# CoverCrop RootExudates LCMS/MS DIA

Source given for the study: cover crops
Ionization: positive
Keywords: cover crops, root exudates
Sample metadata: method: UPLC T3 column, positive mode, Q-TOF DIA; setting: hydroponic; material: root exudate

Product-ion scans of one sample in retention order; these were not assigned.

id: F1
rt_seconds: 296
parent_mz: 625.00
Mz: [69.045, 89.060, 133.086, 151.123, 177.112, 195.092, 211.111, 233.201, 310.181, 365.194]
height: [24, 18, 35, 58, 17, 22, 27, 100, 28, 19]

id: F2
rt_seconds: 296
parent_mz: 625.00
Mz: [69.045, 133.087, 151.123, 195.092, 211.111, 233.202, 294.186, 310.181, 340.227, 358.239]
height: [24, 29, 59, 38, 37, 100, 20, 28, 52, 19]

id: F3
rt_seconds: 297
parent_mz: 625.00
Mz: [133.087, 151.123, 195.092, 211.112, 233.202, 294.185, 310.181, 340.227, 341.232, 358.238]
height: [20, 42, 43, 39, 71, 21, 23, 100, 25, 27]

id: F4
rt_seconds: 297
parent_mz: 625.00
Mz: [151.123, 195.092, 211.112, 233.201, 294.185, 310.180, 340.227, 341.231, 358.238, 365.193]
height: [15, 25, 23, 25, 10, 11, 100, 25, 17, 10]

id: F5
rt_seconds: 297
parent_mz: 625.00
Mz: [186.091, 195.092, 211.112, 233.201, 302.211, 310.180, 340.227, 341.231, 358.238, 365.193]
height: [9, 14, 16, 9, 13, 6, 100, 23, 8, 7]

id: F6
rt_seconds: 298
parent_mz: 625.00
Mz: [186.092, 195.092, 201.048, 211.112, 223.111, 302.211, 311.181, 340.227, 341.231, 365.193]
height: [9, 8, 5, 14, 5, 20, 4, 100, 24, 6]

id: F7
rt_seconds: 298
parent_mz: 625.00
Mz: [186.091, 211.111, 223.112, 302.211, 303.214, 340.227, 341.231, 365.193, 383.146, 407.269]
height: [9, 19, 6, 38, 7, 100, 24, 6, 6, 7]

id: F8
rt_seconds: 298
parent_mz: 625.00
Mz: [211.111, 223.111, 241.122, 302.211, 303.214, 340.227, 341.231, 383.146, 407.268, 553.318]
height: [31, 10, 10, 66, 13, 100, 24, 10, 13, 11]

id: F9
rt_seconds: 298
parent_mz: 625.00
Mz: [211.112, 223.112, 294.185, 302.212, 303.215, 340.227, 341.232, 365.194, 407.269, 553.319]
height: [59, 19, 22, 100, 19, 92, 21, 18, 22, 32]

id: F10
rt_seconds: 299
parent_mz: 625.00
Mz: [211.112, 223.112, 241.123, 294.185, 302.211, 312.195, 340.227, 365.193, 553.319, 567.299]
height: [98, 32, 33, 62, 100, 25, 63, 30, 71, 23]

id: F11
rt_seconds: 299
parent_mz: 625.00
Mz: [211.111, 223.112, 241.122, 292.170, 294.185, 302.211, 340.227, 365.193, 553.319, 567.298]
height: [100, 35, 34, 41, 86, 45, 25, 31, 93, 28]

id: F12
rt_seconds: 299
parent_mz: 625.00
Mz: [198.104, 211.112, 223.112, 236.108, 241.123, 292.169, 294.185, 365.194, 553.319, 567.299]
height: [25, 100, 38, 32, 38, 68, 92, 29, 88, 30]

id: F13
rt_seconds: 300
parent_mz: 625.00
Mz: [211.112, 223.112, 236.107, 241.122, 292.169, 294.185, 314.211, 315.212, 553.319, 567.298]
height: [62, 22, 19, 23, 47, 31, 100, 23, 31, 19]

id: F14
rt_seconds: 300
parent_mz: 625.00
Mz: [211.112, 223.112, 241.122, 254.192, 268.206, 292.170, 296.201, 314.212, 315.214, 553.318]
height: [15, 5, 5, 5, 4, 7, 13, 100, 24, 4]

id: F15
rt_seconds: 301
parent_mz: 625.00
Mz: [211.112, 223.112, 238.159, 241.123, 254.191, 268.206, 296.201, 297.204, 314.211, 315.215]
height: [12, 4, 6, 5, 10, 9, 26, 6, 100, 18]

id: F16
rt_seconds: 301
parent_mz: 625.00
Mz: [211.111, 238.159, 254.190, 268.206, 296.201, 297.204, 314.211, 315.215]
height: [5, 4, 6, 6, 17, 4, 100, 20]

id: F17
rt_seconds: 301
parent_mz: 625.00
Mz: [254.190, 268.206, 296.201, 314.211, 315.214]
height: [4, 4, 12, 100, 19]

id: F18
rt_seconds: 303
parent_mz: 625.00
Mz: [89.060, 133.086, 149.024, 211.112, 294.185, 296.201, 314.212, 315.215, 330.206, 553.319]
height: [4, 8, 5, 5, 16, 12, 100, 21, 5, 7]

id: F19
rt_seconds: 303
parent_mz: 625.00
Mz: [133.087, 149.023, 207.066, 294.185, 296.200, 312.195, 314.211, 315.215, 356.222, 365.194]
height: [15, 18, 12, 42, 13, 12, 100, 21, 14, 12]

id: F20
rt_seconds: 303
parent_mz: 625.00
Mz: [133.087, 149.023, 207.065, 229.048, 294.185, 312.196, 314.211, 356.222, 365.193, 563.376]
height: [29, 67, 45, 28, 95, 34, 100, 61, 39, 30]

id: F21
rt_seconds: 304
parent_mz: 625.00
Mz: [149.024, 207.066, 229.048, 294.185, 312.195, 314.211, 356.222, 365.193, 421.110, 480.322]
height: [99, 68, 40, 80, 42, 55, 100, 63, 35, 41]

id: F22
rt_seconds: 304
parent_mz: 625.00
Mz: [149.023, 207.066, 280.206, 294.185, 356.222, 365.193, 381.254, 409.284, 480.322, 510.332]
height: [83, 54, 45, 40, 100, 71, 39, 36, 93, 50]

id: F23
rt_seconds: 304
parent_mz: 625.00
Mz: [149.023, 207.066, 280.206, 356.222, 365.193, 381.254, 409.284, 480.322, 481.325, 510.332]
height: [46, 33, 36, 56, 52, 30, 35, 100, 29, 38]

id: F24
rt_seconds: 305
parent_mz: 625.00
Mz: [149.023, 207.066, 280.206, 356.222, 365.193, 409.285, 466.307, 480.322, 481.325, 510.332]
height: [33, 27, 33, 45, 44, 37, 32, 100, 30, 26]

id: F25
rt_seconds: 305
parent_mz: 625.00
Mz: [149.023, 207.066, 280.206, 340.227, 356.222, 365.193, 409.285, 466.306, 480.321, 481.325]
height: [31, 28, 28, 58, 42, 37, 38, 33, 100, 28]

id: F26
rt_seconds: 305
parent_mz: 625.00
Mz: [149.023, 199.031, 207.066, 340.227, 341.233, 356.222, 365.194, 409.284, 480.322, 563.377]
height: [32, 38, 29, 100, 31, 32, 25, 30, 76, 48]

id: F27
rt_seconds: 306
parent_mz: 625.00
Mz: [149.023, 199.031, 207.066, 314.211, 340.227, 341.233, 409.284, 480.322, 538.326, 563.377]
height: [21, 27, 20, 53, 100, 29, 18, 29, 22, 46]

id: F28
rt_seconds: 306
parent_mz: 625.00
Mz: [149.023, 199.031, 296.201, 314.212, 315.215, 340.227, 341.232, 458.119, 538.328, 563.378]
height: [5, 5, 11, 100, 22, 31, 8, 6, 8, 12]

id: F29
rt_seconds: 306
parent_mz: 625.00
Mz: [238.159, 254.191, 268.206, 296.201, 297.204, 314.213, 315.215, 340.227, 341.232, 563.378]
height: [8, 12, 13, 31, 7, 100, 15, 22, 6, 8]

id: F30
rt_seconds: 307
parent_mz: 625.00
Mz: [238.159, 254.191, 268.206, 296.201, 297.204, 314.212, 315.216, 340.227]
height: [4, 7, 7, 17, 4, 100, 21, 4]
